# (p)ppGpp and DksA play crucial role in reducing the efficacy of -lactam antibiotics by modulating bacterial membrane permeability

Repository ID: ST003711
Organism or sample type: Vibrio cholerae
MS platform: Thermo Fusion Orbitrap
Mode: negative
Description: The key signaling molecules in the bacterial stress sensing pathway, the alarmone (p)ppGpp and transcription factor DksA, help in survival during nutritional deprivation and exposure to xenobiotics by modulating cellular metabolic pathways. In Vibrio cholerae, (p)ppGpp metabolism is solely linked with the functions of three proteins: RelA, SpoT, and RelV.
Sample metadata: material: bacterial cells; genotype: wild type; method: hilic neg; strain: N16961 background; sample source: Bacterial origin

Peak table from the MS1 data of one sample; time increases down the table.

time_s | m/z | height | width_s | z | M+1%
700 | 664.7647 | 5.2e3 | 37 | - | -
701 | 240.7983 | 5.9e3 | 227 | - | -
701 | 352.8677 | 5.1e3 | 308 | - | -
703 | 129.0556 | 4.4e4 | 37 | - | -
703 | 127.0011 | 3.6e4 | 13 | - | -
703 | 109.0406 | 3.5e4 | 432 | - | -
703 | 106.0409 | 3.1e4 | 165 | - | -
703 | 123.0198 | 9.3e3 | 59 | - | -
703 | 155.0712 | 8.3e3 | 28 | - | -
703 | 153.0304 | 7.4e3 | 441 | - | -
705 | 131.0348 | 6.8e3 | 80 | - | -
705 | 169.0618 | 6.2e3 | 30 | - | -
705 | 85.0293 | 5.8e3 | 94 | - | -
705 | 322.8015 | 5.1e3 | 142 | - | -
707 | 468.8679 | 6.4e3 | 284 | - | -
707 | 296.9188 | 4.9e3 | 12 | - | -
709 | 129.0304 | 5.9e3 | 133 | - | -
709 | 112.0514 | 5.7e3 | 30 | - | -
709 | 102.9566 | 5.6e3 | 34 | - | -
709 | 158.0902 | 4.9e3 | 64 | - | -
712 | 157.0510 | 5.5e3 | 28 | - | -
714 | 556.8865 | 5.4e3 | 55 | - | -
716 | 83.0249 | 4.7e4 | 11 | - | -
716 | 120.9277 | 5.9e3 | 37 | - | -
718 | 564.7899 | 1.1e4 | 165 | - | -
718 | 110.0358 | 9.4e3 | 287 | - | -
719 | 125.8999 | 5.1e3 | 36 | - | -
721 | 157.0869 | 4.1e4 | 137 | - | -
721 | 180.8399 | 8.1e3 | 18 | - | -
721 | 134.9444 | 6.7e3 | 36 | - | -
721 | 550.7954 | 5.0e3 | 39 | - | -
723 | 129.0192 | 6.4e3 | 255 | - | -
723 | 336.8880 | 5.5e3 | 23 | - | -
723 | 506.7480 | 5.1e3 | 41 | - | -
723 | 372.8312 | 5.0e3 | 135 | - | -
725 | 448.8468 | 8.4e3 | 53 | - | -
725 | 138.0307 | 6.6e3 | 407 | - | -
725 | 136.9414 | 5.3e3 | 76 | - | -
726 | 171.1026 | 3.9e4 | 167 | - | -
726 | 143.9784 | 5.4e3 | 55 | - | -
728 | 127.0011 | 3.7e4 | 34 | - | -
728 | 162.9398 | 7.4e3 | 107 | - | -
728 | 128.9594 | 7.2e3 | 76 | - | -
728 | 158.0821 | 5.8e3 | 84 | - | -
733 | 147.0298 | 5.1e3 | 75 | - | -
735 | 134.8945 | 4.6e4 | 62 | - | -
737 | 143.0712 | 4.5e4 | 147 | - | -
737 | 221.0667 | 5.4e3 | 64 | - | -
741 | 574.8399 | 4.8e3 | 28 | - | -
742 | 432.8155 | 7.0e3 | 75 | - | -
744 | 143.0210 | 5.4e3 | 71 | - | -
746 | 127.0011 | 3.4e4 | 18 | - | -
746 | 180.8399 | 8.9e3 | 21 | - | -
746 | 126.0195 | 6.5e3 | 41 | - | -
748 | 107.0249 | 1.3e4 | 161 | - | -
748 | 143.9784 | 5.4e3 | 19 | - | -
749 | 143.9913 | 5.0e3 | 41 | - | -
751 | 130.0409 | 5.9e3 | 85 | - | -
751 | 172.1059 | 5.3e3 | 66 | - | -
753 | 144.1109 | 3.3e4 | 80 | - | -
753 | 141.0920 | 6.0e3 | 330 | - | -
753 | 240.7982 | 5.7e3 | 205 | - | -
753 | 326.1108 | 4.9e3 | 147 | - | -
760 | 139.0148 | 5.2e3 | 21 | - | -
762 | 362.8201 | 9.8e3 | 722 | - | -
762 | 424.8024 | 9.7e3 | 273 | - | -
762 | 115.0511 | 5.7e3 | 352 | - | -
762 | 426.8006 | 5.1e3 | 16 | - | -
764 | 98.9667 | 4.8e4 | 39 | - | -
764 | 127.0011 | 3.4e4 | 7 | - | -
765 | 166.0508 | 7.4e3 | 147 | - | -
765 | 155.0461 | 6.5e3 | 428 | - | -
765 | 169.0618 | 5.6e3 | 85 | - | -
765 | 420.7787 | 5.4e3 | 53 | - | -
765 | 486.8897 | 5.0e3 | 14 | - | -
767 | 152.0464 | 6.9e3 | 126 | - | -
767 | 158.0902 | 5.0e3 | 43 | - | -
771 | 127.0011 | 3.6e4 | 39 | - | -
772 | 394.8784 | 8.6e3 | 293 | - | -
772 | 111.0086 | 5.2e3 | 243 | - | -
772 | 352.2132 | 4.9e3 | 168 | - | -
774 | 125.9000 | 5.8e3 | 50 | - | -
776 | 392.8803 | 2.8e4 | 681 | - | -
776 | 566.7695 | 6.3e3 | 151 | - | -
780 | 115.0399 | 5.0e4 | 35 | - | -
780 | 640.7201 | 5.7e3 | 142 | - | -
780 | 482.7609 | 4.8e3 | 76 | - | -
781 | 180.8400 | 8.9e3 | 66 | - | -
781 | 320.7469 | 6.4e3 | 53 | - | -
783 | 544.7224 | 4.8e3 | 36 | - | -
787 | 382.8865 | 6.1e3 | 29 | - | -
787 | 322.8015 | 5.2e3 | 43 | - | -
788 | 215.0099 | 7.2e3 | 220 | - | -
788 | 112.0402 | 6.8e3 | 317 | - | -
790 | 223.0824 | 7.8e3 | 64 | - | -
792 | 272.8381 | 6.9e3 | 29 | - | -
792 | 434.8649 | 5.0e3 | 101 | - | -
794 | 378.8647 | 5.6e3 | 292 | - | -
794 | 127.0763 | 5.1e3 | 147 | - | -
795 | 492.8368 | 7.0e3 | 126 | - | -
795 | 78.9187 | 6.3e3 | 425 | - | -
798 | 75.0086 | 4.1e4 | 215 | - | -
799 | 336.8880 | 6.3e3 | 108 | - | -
799 | 159.9922 | 5.7e3 | 275 | - | -
799 | 265.1481 | 4.9e3 | 66 | - | -
801 | 129.0556 | 4.5e4 | 25 | - | -
801 | 139.0512 | 7.6e3 | 386 | - | -
803 | 132.9818 | 9.2e3 | 447 | - | -
803 | 418.7240 | 5.1e3 | 113 | - | -
804 | 624.7463 | 6.3e3 | 129 | - | -
806 | 134.8945 | 4.7e4 | 41 | - | -
806 | 173.0818 | 4.9e3 | 83 | - | -
808 | 178.0621 | 5.2e3 | 124 | - | -
810 | 127.0011 | 3.5e4 | 30 | - | -
812 | 111.0450 | 5.1e3 | 112 | - | -
812 | 143.9913 | 4.9e3 | 71 | - | -
813 | 134.9444 | 5.4e3 | 112 | - | -
817 | 134.8945 | 4.5e4 | 9 | - | -
817 | 164.0464 | 6.7e3 | 176 | - | -
819 | 98.9667 | 4.3e4 | 12 | - | -
819 | 352.9193 | 5.0e3 | 28 | - | -
820 | 75.0086 | 4.6e4 | 44 | - | -
824 | 134.8945 | 4.6e4 | 28 | - | -
826 | 134.0471 | 4.1e4 | 204 | - | -
826 | 151.0512 | 7.9e3 | 67 | - | -
826 | 566.7694 | 5.5e3 | 46 | - | -
826 | 336.7783 | 4.9e3 | 184 | - | -
827 | 129.0555 | 4.7e4 | 19 | - | -
829 | 156.0665 | 5.2e3 | 67 | - | -
831 | 117.0556 | 1.3e4 | 621 | - | -
831 | 136.0515 | 1.2e4 | 143 | - | -
831 | 143.9784 | 6.3e3 | 109 | - | -
831 | 326.1108 | 5.0e3 | 184 | - | -
833 | 134.0471 | 4.4e4 | 97 | - | -
833 | 202.0289 | 5.7e3 | 218 | - | -
834 | 101.0242 | 5.3e4 | 25 | - | -
834 | 98.9667 | 4.4e4 | 14 | - | -
834 | 416.8412 | 4.9e3 | 76 | - | -
838 | 116.9723 | 5.1e4 | 18 | - | -
838 | 360.8227 | 1.2e4 | 532 | - | -
840 | 98.0246 | 4.2e4 | 138 | - | -
840 | 99.0198 | 8.2e3 | 148 | - | -
840 | 135.0309 | 6.1e3 | 30 | - | -
840 | 506.7482 | 4.8e3 | 37 | - | -
842 | 157.0869 | 4.1e4 | 85 | - | -
843 | 151.0610 | 7.6e3 | 269 | - | -
845 | 129.0555 | 4.6e4 | 16 | - | -
845 | 143.0712 | 4.4e4 | 48 | - | -
845 | 99.0450 | 5.2e3 | 64 | - | -
847 | 590.8140 | 5.6e3 | 27 | - | -
849 | 396.8579 | 5.5e3 | 32 | - | -
849 | 290.9358 | 5.4e3 | 163 | - | -
852 | 98.9667 | 5.0e4 | 27 | - | -
852 | 234.9759 | 1.4e4 | 474 | - | -
854 | 134.8945 | 4.5e4 | 7 | - | -
854 | 157.0869 | 4.2e4 | 37 | - | -
854 | 241.1811 | 5.6e3 | 174 | - | -
854 | 250.9817 | 5.4e3 | 199 | - | -
854 | 390.2946 | 5.1e3 | 14 | - | -
854 | 566.7697 | 4.8e3 | 74 | - | -
856 | 205.1598 | 4.9e3 | 41 | - | -
858 | 129.0556 | 4.7e4 | 18 | - | -
858 | 171.0661 | 6.7e3 | 42 | - | -
858 | 299.0066 | 4.9e3 | 30 | - | -
859 | 264.8429 | 8.8e3 | 571 | - | -
859 | 164.0464 | 5.6e3 | 122 | - | -
861 | 126.0195 | 5.5e3 | 127 | - | -
863 | 98.0246 | 3.9e4 | 19 | - | -
863 | 296.9013 | 1.3e4 | 681 | - | -
865 | 134.8945 | 4.1e4 | 21 | - | -
866 | 686.8118 | 5.0e3 | 26 | - | -
868 | 127.0011 | 3.6e4 | 58 | - | -
870 | 384.8672 | 1.7e4 | 681 | - | -
872 | 309.1710 | 4.8e3 | 46 | - | -
873 | 163.0399 | 6.7e3 | 120 | - | -
873 | 113.0606 | 5.8e3 | 76 | - | -
875 | 172.1059 | 6.1e3 | 216 | - | -
875 | 238.8011 | 5.5e3 | 71 | - | -
879 | 215.0328 | 6.1e3 | 240 | - | -
879 | 136.9225 | 5.1e3 | 83 | - | -
879 | 426.8008 | 4.8e3 | 19 | - | -
880 | 111.0450 | 6.3e3 | 124 | - | -
880 | 254.8907 | 5.5e3 | 67 | - | -
880 | 114.0559 | 5.0e3 | 173 | - | -
882 | 129.0556 | 4.9e4 | 28 | - | -
882 | 203.0230 | 1.2e4 | 300 | - | -
884 | 195.0775 | 5.7e3 | 110 | - | -
884 | 468.8678 | 5.3e3 | 108 | - | -
888 | 236.9713 | 6.3e3 | 277 | - | -
889 | 134.8945 | 4.2e4 | 23 | - | -
889 | 94.0296 | 5.3e3 | 173 | - | -
889 | 372.8127 | 5.1e3 | 185 | - | -
889 | 376.9637 | 5.1e3 | 18 | - | -
891 | 270.2158 | 5.0e3 | 118 | - | -
893 | 98.9667 | 4.5e4 | 30 | - | -
893 | 638.7227 | 4.8e3 | 85 | - | -
895 | 194.9556 | 5.7e3 | 28 | - | -
896 | 169.0869 | 6.4e3 | 110 | - | -
896 | 139.0148 | 5.0e3 | 108 | - | -
902 | 420.7213 | 6.2e3 | 23 | - | -
